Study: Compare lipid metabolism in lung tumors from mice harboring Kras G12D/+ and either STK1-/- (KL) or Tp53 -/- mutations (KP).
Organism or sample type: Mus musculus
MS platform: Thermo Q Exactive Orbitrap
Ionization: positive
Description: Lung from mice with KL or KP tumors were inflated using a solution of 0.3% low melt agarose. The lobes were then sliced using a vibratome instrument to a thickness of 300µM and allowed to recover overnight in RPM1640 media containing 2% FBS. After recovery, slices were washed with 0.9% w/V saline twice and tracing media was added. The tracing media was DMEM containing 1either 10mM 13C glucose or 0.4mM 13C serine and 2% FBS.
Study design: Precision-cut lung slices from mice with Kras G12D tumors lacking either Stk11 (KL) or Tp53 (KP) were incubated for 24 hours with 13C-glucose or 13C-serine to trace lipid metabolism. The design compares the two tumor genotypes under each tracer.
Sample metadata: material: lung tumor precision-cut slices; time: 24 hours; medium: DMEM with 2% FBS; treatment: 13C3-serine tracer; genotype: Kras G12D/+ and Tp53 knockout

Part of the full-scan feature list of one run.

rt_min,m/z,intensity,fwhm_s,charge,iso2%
4.45,353.187,2.1e6,6,1,4
4.45,303.155,1.9e6,8,1,-
4.45,359.290,1.8e6,6,1,-
4.45,258.206,1.7e6,8,1,-
4.47,507.340,5.7e5,9,1,-
4.48,467.348,8.2e5,8,1,-
4.51,411.321,2.5e6,7,1,4
4.51,451.314,1.5e6,6,1,-
4.54,368.181,8.2e5,7,-,-
4.55,268.188,5.5e6,8,1,-
4.56,471.342,1.7e6,6,1,-
4.56,458.213,7.7e5,6,1,-
4.56,502.122,7.0e5,7,1,-
4.56,493.325,6.7e5,7,1,-
4.57,486.148,1.5e6,7,1,-
4.58,330.154,8.1e5,6,1,-
4.60,567.279,1.9e6,8,1,-
4.60,315.264,1.4e6,6,1,-
4.60,604.345,9.2e5,8,1,-
4.61,257.222,9.2e5,5,1,-
4.61,585.295,7.9e5,6,1,-
4.61,279.204,7.3e5,5,1,-
4.62,315.228,5.8e5,6,-,-
4.64,502.396,9.1e5,5,1,-
4.64,314.232,5.5e5,10,1,-
4.65,465.330,4.4e6,5,1,4
4.65,343.295,6.1e5,8,-,-
4.68,485.358,3.1e6,5,1,4
4.68,531.281,1.7e6,7,1,-
4.68,292.188,6.5e5,5,1,-
4.69,270.206,1.5e6,6,1,-
4.69,507.340,1.2e6,7,1,-
4.69,327.162,5.7e5,7,1,-
4.69,553.263,5.6e5,7,1,-
4.70,633.433,7.0e5,10,1,-
4.71,287.244,2.5e6,111,-,-
4.71,310.178,1.0e6,5,1,-
4.71,469.363,8.1e5,10,1,-
4.72,368.181,1.5e6,6,1,-
4.72,299.233,1.1e6,5,1,10
4.74,581.294,3.2e6,7,1,4
4.74,618.360,1.5e6,7,1,-
4.74,339.227,1.1e6,6,1,-
4.74,597.268,7.0e5,6,1,-
4.75,378.212,2.6e6,6,1,-
4.75,427.316,5.6e5,5,1,-
4.77,472.229,1.1e6,5,1,-
4.77,406.160,9.4e5,5,1,-
4.78,516.412,1.7e6,4,1,-
4.78,450.259,1.3e6,9,1,-
4.78,495.319,6.6e5,4,1,-
4.79,499.374,8.0e5,6,-,-
4.80,647.449,1.8e6,6,1,9
4.80,297.253,8.1e5,5,1,-
4.80,319.270,7.4e5,7,1,-
4.81,271.226,2.2e6,14,1,-
4.81,362.217,2.1e6,13,1,-
4.81,298.178,1.9e6,7,1,7
4.81,567.278,1.8e6,6,1,5
4.81,330.154,7.2e5,5,1,-
4.83,604.345,8.5e5,6,1,-
4.83,548.380,5.6e5,7,1,-
4.84,502.192,1.0e6,8,-,-
4.84,437.337,6.6e5,6,1,-
4.85,563.343,6.2e5,23,1,-
4.85,478.291,1.8e6,5,1,-
4.87,329.174,5.8e5,5,1,-
4.88,341.232,7.2e5,7,1,-
4.89,595.310,2.3e6,6,1,5
4.89,343.259,1.8e6,6,1,-
4.89,452.249,1.2e6,8,1,-
4.89,632.376,9.2e5,6,1,12
4.89,606.385,6.7e5,6,1,-
4.89,365.241,5.7e5,6,1,-
4.90,441.332,1.3e6,6,1,-
4.90,463.314,1.1e6,5,1,-
4.90,286.201,6.2e5,6,1,-
4.90,611.343,5.5e5,6,1,-
4.92,530.427,3.2e6,6,1,5
4.92,509.335,1.5e6,4,1,-
4.92,268.227,5.6e5,5,-,-
4.92,353.243,1.9e6,5,1,-
4.92,341.178,6.1e5,8,-,-
4.93,250.178,3.0e6,8,1,-
4.93,295.226,1.3e6,13,1,-
4.95,266.151,7.2e5,10,1,-
4.96,343.188,5.8e6,5,1,-
4.96,577.359,1.5e6,22,1,-
4.96,311.196,9.4e5,5,1,-
4.97,486.257,8.2e5,12,1,-
4.97,336.201,7.1e5,8,1,-
4.97,365.170,6.2e5,5,-,-
4.98,581.294,3.5e6,6,1,5
4.98,464.275,3.3e6,12,1,4
4.98,295.201,1.7e6,5,1,-
4.98,451.353,1.4e6,5,1,-
4.98,521.163,8.0e5,9,-,-
4.98,597.268,6.8e5,6,1,-
4.99,618.360,1.8e6,6,1,-
4.99,498.389,7.2e5,5,1,-
5.00,316.248,5.6e5,6,1,-
5.01,311.269,3.5e6,5,1,-
5.01,449.149,1.6e6,5,1,-
5.01,466.175,1.1e6,5,1,-
5.01,333.251,5.8e5,5,1,-
5.03,625.359,8.9e5,6,1,-
5.04,478.291,2.8e6,10,1,-
5.04,477.330,2.1e6,6,1,5
5.04,452.384,1.1e6,5,-,-
5.04,463.255,8.6e5,6,1,-
5.04,492.377,5.6e5,4,-,-
5.05,455.348,2.7e6,8,1,5
5.05,387.180,1.3e6,5,1,-
5.06,327.264,1.0e6,5,1,-
5.07,467.384,2.3e6,5,1,4
5.07,507.377,1.2e6,5,1,-
5.07,383.167,1.0e6,5,1,-
5.07,718.533,7.4e5,5,1,-
5.07,696.552,6.8e5,4,1,-
5.08,591.375,1.1e6,13,1,-
5.08,386.290,9.5e5,7,1,-
5.09,266.172,1.2e6,6,1,-
5.10,530.224,7.0e5,9,1,-
5.11,534.387,8.3e5,5,1,-
5.11,611.284,7.0e5,5,1,-
5.11,500.273,6.6e5,9,1,-
5.12,595.310,3.5e6,5,1,6
5.12,632.376,2.4e6,5,1,7
5.12,512.406,2.1e6,5,1,4
5.12,411.358,8.8e5,5,1,-
5.13,586.416,6.1e5,16,1,-
5.14,310.235,2.2e6,6,1,-
5.17,467.293,1.4e6,8,1,-
5.17,360.274,6.3e5,6,1,-
5.17,441.368,5.7e5,5,1,-
5.18,325.212,5.5e6,5,1,-
5.19,347.194,1.0e6,5,1,-
5.19,469.363,5.1e6,5,1,4
5.19,491.345,3.9e6,5,1,4
5.19,382.295,2.1e6,17,1,-
5.19,331.199,1.4e6,5,1,-
5.19,310.201,6.1e5,5,1,-
5.20,481.399,3.7e6,5,1,4
5.20,521.392,1.7e6,5,1,6
5.20,331.002,6.3e5,20,-,-
5.21,347.266,3.1e6,5,1,-
5.21,384.333,2.1e6,5,1,-
5.21,263.200,1.9e6,5,1,-
5.21,423.358,8.4e5,13,1,-
5.21,303.193,6.6e5,5,1,-
5.22,327.008,1.9e6,20,1,101
5.22,313.237,1.6e6,6,1,-
5.22,674.504,6.8e5,10,1,-
5.22,269.174,6.6e5,5,1,-
5.25,258.206,3.3e6,5,1,-
5.26,400.305,4.9e6,6,1,3
5.26,477.270,2.9e6,12,1,4
5.26,422.287,2.2e6,8,1,-
5.26,280.188,1.6e6,5,1,-
5.26,425.373,2.6e6,5,1,-
5.26,465.366,1.3e6,5,1,-
5.27,256.227,1.6e6,9,1,-
5.28,644.458,7.2e5,10,1,-
5.29,662.546,6.9e5,4,1,-
5.33,425.337,7.7e5,8,1,-
5.33,364.284,7.2e5,40,1,-
5.35,478.291,2.2e6,5,1,5
5.35,540.437,1.1e6,7,1,-
5.35,500.273,5.6e5,5,1,-
5.36,345.238,5.9e5,5,1,-
5.37,437.373,1.4e6,8,1,-
5.37,509.392,6.1e5,6,1,-
5.39,399.321,5.7e5,5,1,-
5.40,626.187,1.3e6,5,1,6
5.40,631.142,8.5e5,5,1,-
5.40,315.195,7.5e5,5,1,-
5.41,414.321,6.7e5,7,1,-
5.41,339.300,5.8e5,5,1,-
5.42,496.410,1.3e6,5,1,-
5.42,406.292,1.2e6,32,1,-
5.42,285.242,1.1e6,21,1,-
5.42,676.523,6.6e5,6,1,-
5.43,345.215,2.9e6,5,1,3
5.43,439.353,2.0e6,6,1,-
5.43,324.217,1.1e6,5,1,-
5.43,382.281,9.5e5,5,1,-
5.43,338.232,9.2e5,5,1,-
5.43,366.264,8.1e5,5,1,-
5.44,271.227,1.2e6,21,-,-
5.46,433.331,1.3e6,5,1,-
5.47,702.499,8.2e5,8,1,-
5.54,380.254,9.5e5,6,1,-
5.55,453.368,3.7e6,6,1,-
5.55,409.342,5.7e5,7,1,-
5.56,690.539,9.9e5,5,1,-
5.57,377.166,6.1e5,5,1,-
5.58,734.525,6.9e5,6,1,-
5.59,344.280,2.4e6,4,1,-
5.59,319.224,1.6e6,5,1,-
5.60,413.337,1.9e6,5,1,-
